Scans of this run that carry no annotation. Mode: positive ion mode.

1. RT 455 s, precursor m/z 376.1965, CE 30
# >50%
296.0125, 269.0940, 217.9854, 83.9583, 80.8975, 79.0432, 55.0285

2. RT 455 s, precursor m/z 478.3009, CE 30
# >50%
88.1120
# 10-50%
168.4602, 50.9809

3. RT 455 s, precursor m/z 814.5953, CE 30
# >50%
184.0730
# <10%
645.4878, 170.0578, 146.9818, 95.0855, 86.0963

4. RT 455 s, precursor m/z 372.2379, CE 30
# >50%
175.0659, 88.1119, 72.3430, 70.7275

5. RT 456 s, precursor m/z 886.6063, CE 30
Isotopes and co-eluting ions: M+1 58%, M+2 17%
# >50%
184.0731
# <10%
828.5518

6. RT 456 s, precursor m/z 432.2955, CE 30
# >50%
263.2241, 88.1120
# 10-50%
257.5464, 125.6602, 102.6613, 58.1211

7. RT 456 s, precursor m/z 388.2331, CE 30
# >50%
114.9158, 98.8900, 88.1119
# 10-50%
272.0158

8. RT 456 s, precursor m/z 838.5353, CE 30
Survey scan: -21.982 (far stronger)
# >50%
184.0732
# 10-50%
655.4685, 185.0773, 146.9816
# <10%
838.5479, 779.4671, 655.5986, 633.4857

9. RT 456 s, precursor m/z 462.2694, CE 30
# >50%
271.1819, 241.3194, 175.1556, 88.1117, 64.3482

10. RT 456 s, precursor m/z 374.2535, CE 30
# >50%
151.8695, 88.1120, 84.6899

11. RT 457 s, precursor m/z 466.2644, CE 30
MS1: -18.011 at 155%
# >50%
372.7772, 208.8963, 51.7551

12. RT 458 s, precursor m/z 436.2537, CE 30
# >50%
273.1893, 149.0231
# 10-50%
368.9728, 62.9796

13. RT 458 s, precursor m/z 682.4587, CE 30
# >50%
384.2373, 320.6783, 159.8792, 135.0538, 132.0926, 93.0790

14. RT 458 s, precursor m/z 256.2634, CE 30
# >50%
256.2647
# 10-50%
234.3528, 212.8353, 111.0443, 95.1346, 58.4786

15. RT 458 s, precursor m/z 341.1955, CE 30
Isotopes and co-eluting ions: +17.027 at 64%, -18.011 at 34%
# >50%
317.8518, 215.0742, 203.6544, 177.3559, 103.1133, 57.3517

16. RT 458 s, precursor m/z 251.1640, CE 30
# >50%
167.1890, 110.8860, 89.0937, 51.0775

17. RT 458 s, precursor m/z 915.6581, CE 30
# >50%
184.0739
# 10-50%
724.4725, 167.7159

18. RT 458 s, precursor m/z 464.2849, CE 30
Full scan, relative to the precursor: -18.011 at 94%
# >50%
275.0028, 266.1503, 150.8558, 107.9689

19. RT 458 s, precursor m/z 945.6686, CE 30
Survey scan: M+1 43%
# >50%
184.0732
# <10%
828.5527, 524.3109, 301.0127, 300.0132

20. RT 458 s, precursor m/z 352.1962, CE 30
# >50%
265.1790, 235.0477, 145.2089, 97.0647, 89.3924, 64.7740

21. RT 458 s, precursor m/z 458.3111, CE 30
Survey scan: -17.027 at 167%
# >50%
391.3084, 345.9146, 77.0440, 65.9717

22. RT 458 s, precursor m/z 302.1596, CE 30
# >50%
286.4427, 146.7974, 134.5354, 96.3589, 93.1060, 73.1327, 69.0471, 68.7327, 63.0554

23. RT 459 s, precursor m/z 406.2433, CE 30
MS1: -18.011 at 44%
# >50%
354.5533, 123.8769, 109.9509, 56.8755

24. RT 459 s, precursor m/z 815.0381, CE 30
# >50%
184.0730
# <10%
645.4901, 617.4548, 185.0771, 86.0965

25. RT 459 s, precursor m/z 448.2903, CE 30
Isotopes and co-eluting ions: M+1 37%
# >50%
428.2524, 198.8206, 99.0439, 88.1121, 79.0958

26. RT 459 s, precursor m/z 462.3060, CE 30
# >50%
87.2896, 72.9445, 66.2203

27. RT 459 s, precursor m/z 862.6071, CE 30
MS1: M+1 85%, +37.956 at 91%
# >50%
184.0736
# 10-50%
698.0583, 197.8980, 182.7579

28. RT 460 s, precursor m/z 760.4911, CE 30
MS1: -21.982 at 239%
# >50%
619.4729, 485.5587, 460.4970, 340.4099, 184.0729, 93.0696

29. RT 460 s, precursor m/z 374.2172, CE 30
# >50%
138.9464, 124.9260, 89.3584, 81.3916

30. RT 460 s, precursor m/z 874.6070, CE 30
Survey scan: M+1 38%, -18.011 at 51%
# >50%
184.0717
# 10-50%
365.5013, 129.8906, 128.0014, 110.8372

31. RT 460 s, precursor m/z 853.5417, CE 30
# >50%
184.0732
# 10-50%
670.4809, 185.0767
# <10%
669.4758, 146.9814

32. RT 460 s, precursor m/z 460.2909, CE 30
# >50%
383.3145, 159.0656
# 10-50%
88.6020, 81.0454

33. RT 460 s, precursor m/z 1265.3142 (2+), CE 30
# >50%
668.4689, 667.4710
# 10-50%
851.5424, 850.5353, 792.4648, 791.4682, 669.4756
# <10%
2246.9641, 1247.8508, 607.1186, 352.1038, 207.3635

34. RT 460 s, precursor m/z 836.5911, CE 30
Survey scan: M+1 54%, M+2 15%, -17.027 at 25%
# >50%
184.0731

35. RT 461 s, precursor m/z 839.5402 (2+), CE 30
# >50%
184.0732
# 10-50%
667.4680
# <10%
850.5405, 791.4675, 668.4731, 656.4755, 526.3282, 524.3099, 185.0775

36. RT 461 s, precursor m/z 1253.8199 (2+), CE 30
# >50%
184.0730
# 10-50%
850.5311, 828.5579, 791.4629, 668.4686, 667.4712, 526.3320, 524.3157
# <10%
1855.7367, 1585.8922, 998.6910, 851.5377, 829.5519, 792.4664, 185.0776

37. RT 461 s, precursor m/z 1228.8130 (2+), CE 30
# >50%
184.0731
# 10-50%
668.4727, 667.4689, 617.4597, 524.3160
# <10%
2176.8276, 1607.6411, 850.5359, 828.5695, 800.5200, 791.4620, 180.3029

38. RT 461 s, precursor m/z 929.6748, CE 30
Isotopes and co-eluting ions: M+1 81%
# >50%
306.6276, 187.8342, 184.0733

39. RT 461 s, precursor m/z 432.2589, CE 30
# >50%
88.1118, 60.7323, 58.5760

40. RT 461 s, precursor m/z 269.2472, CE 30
# >50%
267.3145, 239.1362, 196.6814, 153.0908, 138.1918, 106.8275, 59.4371, 54.6464

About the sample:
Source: Caenorhabditis elegans
Instrument: Thermo Orbitrap ID-X Tribrid
Study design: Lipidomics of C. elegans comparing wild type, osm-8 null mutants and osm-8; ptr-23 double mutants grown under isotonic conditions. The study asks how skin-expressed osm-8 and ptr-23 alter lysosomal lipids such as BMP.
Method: positive mode lipidomics, C18
Genotype: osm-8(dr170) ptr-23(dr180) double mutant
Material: whole worms (day 1 adults)
Medium: NGM plates with OP50, 51 mM NaCl
Time: day 1 adult
Project: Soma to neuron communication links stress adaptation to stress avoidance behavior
